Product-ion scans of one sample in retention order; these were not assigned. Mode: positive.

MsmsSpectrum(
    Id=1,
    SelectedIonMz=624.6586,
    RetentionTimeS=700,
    peaks={148.931: 189, 194.119: 174, 254.285: 351, 255.284: 189, 282.315: 1000, 283.319: 227, 284.294: 220, 296.329: 182, 383.325: 210, 520.585: 283, 521.587: 220, 522.592: 323, 523.594: 189, 622.685: 199}
)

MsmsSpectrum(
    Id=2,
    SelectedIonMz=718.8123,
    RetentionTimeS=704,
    peaks={124.041: 135, 124.083: 198, 156.108: 96, 184.072: 1000, 185.074: 120, 209.114: 104, 267.149: 98, 328.210: 104, 339.341: 109, 452.188: 109, 466.526: 238, 529.481: 96, 602.478: 105, 718.810: 408}
)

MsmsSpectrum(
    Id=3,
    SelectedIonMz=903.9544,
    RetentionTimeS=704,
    peaks={184.067: 41, 371.861: 45, 450.342: 51, 452.479: 1000, 452.541: 98, 453.484: 422, 454.493: 217, 454.549: 38, 457.113: 45, 466.529: 44, 467.522: 35, 522.594: 92, 523.600: 46, 603.529: 49}
)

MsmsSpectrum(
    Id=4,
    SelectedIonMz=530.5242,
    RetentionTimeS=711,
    peaks={121.066: 151, 124.082: 135, 151.102: 138, 293.044: 154, 316.243: 138, 342.332: 135, 437.352: 146, 474.456: 133, 476.988: 133, 489.292: 146, 499.519: 151, 505.544: 138, 528.547: 1000, 530.520: 271}
)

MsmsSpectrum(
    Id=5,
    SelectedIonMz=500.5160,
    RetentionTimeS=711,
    peaks={125.097: 81, 158.962: 124, 191.029: 84, 228.234: 85, 252.286: 108, 258.278: 82, 268.296: 82, 277.233: 97, 284.867: 92, 453.482: 95, 470.460: 86, 497.544: 358, 498.549: 301, 500.514: 1000}
)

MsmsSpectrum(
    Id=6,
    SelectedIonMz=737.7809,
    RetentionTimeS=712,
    peaks={164.006: 90, 169.191: 78, 184.071: 365, 186.081: 87, 244.076: 91, 289.198: 77, 398.423: 78, 452.480: 1000, 453.480: 547, 454.491: 131, 463.283: 76, 467.533: 162, 511.550: 92, 541.575: 81}
)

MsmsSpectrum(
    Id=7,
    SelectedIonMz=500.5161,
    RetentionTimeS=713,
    peaks={189.116: 105, 198.227: 250, 221.169: 110, 254.281: 128, 259.284: 107, 269.307: 112, 282.326: 121, 372.026: 115, 452.479: 115, 453.486: 129, 454.481: 147, 497.545: 281, 498.551: 189, 500.514: 1000}
)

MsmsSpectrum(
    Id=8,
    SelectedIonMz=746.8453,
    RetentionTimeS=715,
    peaks={139.053: 78, 161.087: 79, 166.834: 86, 183.963: 87, 184.073: 1000, 267.280: 82, 452.485: 79, 466.529: 113, 467.543: 89, 486.484: 78, 522.603: 79, 605.552: 101, 606.550: 102, 744.827: 266}
)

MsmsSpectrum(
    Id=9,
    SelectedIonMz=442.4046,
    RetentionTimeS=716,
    peaks={93.069: 107, 123.123: 116, 124.089: 87, 143.076: 123, 150.094: 112, 176.063: 87, 198.991: 94, 212.240: 107, 269.132: 110, 290.126: 92, 295.118: 92, 401.342: 90, 438.840: 123, 442.405: 1000}
)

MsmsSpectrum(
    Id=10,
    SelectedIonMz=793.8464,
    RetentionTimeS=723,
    peaks={122.094: 83, 133.086: 109, 184.069: 241, 184.101: 86, 292.853: 88, 408.303: 79, 494.563: 103, 508.542: 1000, 508.614: 101, 509.546: 442, 509.692: 102, 510.551: 150, 522.588: 110, 607.543: 89}
)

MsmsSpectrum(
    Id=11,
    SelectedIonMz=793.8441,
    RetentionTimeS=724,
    peaks={184.073: 364, 255.111: 83, 286.285: 79, 347.656: 102, 494.566: 95, 508.422: 86, 508.544: 1000, 509.543: 593, 510.556: 178, 522.591: 108, 522.656: 83, 536.673: 88, 608.729: 83, 790.540: 94}
)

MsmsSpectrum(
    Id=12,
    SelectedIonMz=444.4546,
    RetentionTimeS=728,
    peaks={105.907: 143, 107.085: 104, 124.087: 137, 139.083: 110, 149.124: 103, 162.047: 108, 173.077: 89, 177.122: 101, 215.122: 92, 226.248: 87, 307.148: 110, 322.236: 99, 325.337: 87, 444.458: 1000}
)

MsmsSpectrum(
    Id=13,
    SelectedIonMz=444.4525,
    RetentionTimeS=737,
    peaks={130.093: 51, 134.999: 54, 145.019: 45, 148.991: 51, 175.035: 56, 176.030: 52, 234.839: 58, 258.768: 46, 261.098: 49, 306.813: 52, 356.153: 44, 375.080: 87, 387.203: 45, 444.453: 1000}
)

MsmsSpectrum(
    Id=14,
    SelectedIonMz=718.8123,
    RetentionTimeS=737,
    peaks={146.026: 170, 150.064: 175, 184.071: 1000, 185.081: 158, 213.107: 206, 239.234: 125, 305.286: 132, 313.021: 137, 359.063: 128, 482.531: 170, 508.546: 291, 522.629: 137, 716.789: 449, 718.812: 492}
)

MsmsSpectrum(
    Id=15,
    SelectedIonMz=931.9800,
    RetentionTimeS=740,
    peaks={213.114: 52, 272.155: 49, 329.237: 49, 353.831: 61, 381.256: 52, 405.776: 60, 421.359: 56, 424.448: 1000, 425.451: 463, 426.163: 55, 426.459: 299, 466.483: 106, 494.562: 54, 749.542: 56}
)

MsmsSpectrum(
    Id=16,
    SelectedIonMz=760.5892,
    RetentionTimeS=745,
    peaks={184.073: 1000, 185.079: 177, 221.086: 195, 281.051: 249, 299.065: 287, 339.284: 272, 355.069: 172, 359.031: 318, 360.028: 148, 429.084: 168, 431.088: 175, 494.565: 206, 505.115: 161, 756.470: 134}
)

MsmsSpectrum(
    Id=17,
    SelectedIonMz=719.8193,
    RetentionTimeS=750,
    peaks={110.890: 102, 150.063: 106, 182.087: 171, 184.073: 1000, 185.131: 131, 286.305: 104, 349.962: 115, 454.495: 108, 494.565: 167, 530.531: 111, 707.884: 97, 716.801: 180, 717.824: 129, 719.819: 192}
)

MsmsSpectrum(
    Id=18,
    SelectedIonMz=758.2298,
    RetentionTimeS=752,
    peaks={148.089: 195, 167.056: 382, 184.075: 1000, 221.086: 421, 239.095: 334, 281.054: 375, 299.062: 406, 300.066: 324, 356.074: 219, 357.072: 327, 415.044: 236, 429.093: 250, 430.091: 212, 503.109: 202}
)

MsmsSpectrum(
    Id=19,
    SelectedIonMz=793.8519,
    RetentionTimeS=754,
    peaks={184.073: 450, 256.155: 153, 261.155: 161, 480.548: 180, 494.560: 183, 495.573: 149, 508.551: 1000, 509.552: 444, 510.554: 229, 523.599: 229, 536.581: 187, 537.580: 178, 709.377: 391, 710.387: 268}
)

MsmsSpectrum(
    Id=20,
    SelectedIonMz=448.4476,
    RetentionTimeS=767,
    peaks={100.117: 102, 123.115: 92, 135.001: 93, 141.127: 77, 177.013: 77, 224.191: 80, 243.040: 87, 278.283: 99, 295.085: 89, 315.180: 98, 349.277: 92, 394.393: 83, 446.442: 101, 448.445: 1000}
)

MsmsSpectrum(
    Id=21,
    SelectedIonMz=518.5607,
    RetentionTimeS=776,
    peaks={122.103: 302, 124.086: 297, 139.048: 297, 191.032: 338, 204.126: 354, 258.187: 318, 268.258: 359, 270.314: 539, 282.277: 323, 284.287: 456, 433.756: 313, 485.703: 415, 503.504: 385, 518.566: 1000}
)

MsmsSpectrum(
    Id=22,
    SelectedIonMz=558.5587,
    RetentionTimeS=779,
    peaks={135.012: 171, 155.070: 138, 192.189: 134, 226.960: 125, 271.328: 119, 288.004: 152, 291.228: 121, 315.073: 117, 318.089: 117, 328.320: 115, 331.096: 128, 345.160: 123, 556.585: 142, 558.557: 1000}
)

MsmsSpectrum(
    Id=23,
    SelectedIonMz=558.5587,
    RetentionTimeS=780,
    peaks={135.004: 162, 140.107: 157, 216.919: 196, 230.091: 144, 256.291: 178, 283.323: 148, 297.239: 166, 303.190: 130, 315.185: 141, 319.108: 141, 538.584: 134, 556.575: 153, 556.608: 141, 558.558: 1000}
)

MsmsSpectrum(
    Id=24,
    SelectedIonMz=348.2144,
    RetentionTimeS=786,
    peaks={124.086: 94, 148.087: 368, 149.091: 69, 163.000: 70, 165.115: 62, 189.125: 65, 191.112: 55, 206.099: 58, 206.142: 100, 206.173: 76, 230.138: 1000, 231.142: 290, 248.148: 153, 304.139: 55}
)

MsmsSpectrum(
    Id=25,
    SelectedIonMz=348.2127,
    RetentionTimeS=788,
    peaks={66.946: 68, 148.085: 750, 172.075: 73, 206.137: 109, 207.173: 90, 209.123: 109, 215.017: 86, 230.081: 77, 230.139: 1000, 231.141: 93, 247.129: 80, 248.153: 132, 249.161: 73, 334.205: 70}
)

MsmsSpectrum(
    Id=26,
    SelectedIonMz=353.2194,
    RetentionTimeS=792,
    peaks={121.071: 126, 124.088: 373, 148.087: 967, 149.089: 122, 172.087: 116, 180.904: 120, 226.114: 120, 227.131: 112, 230.140: 1000, 231.139: 325, 236.231: 122, 264.263: 215, 284.157: 114, 288.854: 126}
)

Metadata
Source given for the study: Pseudomonas aeruginosa group
Instrument: maXis
Material: sputum (uncultured)
Data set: WinCF pH Experiments
MassIVE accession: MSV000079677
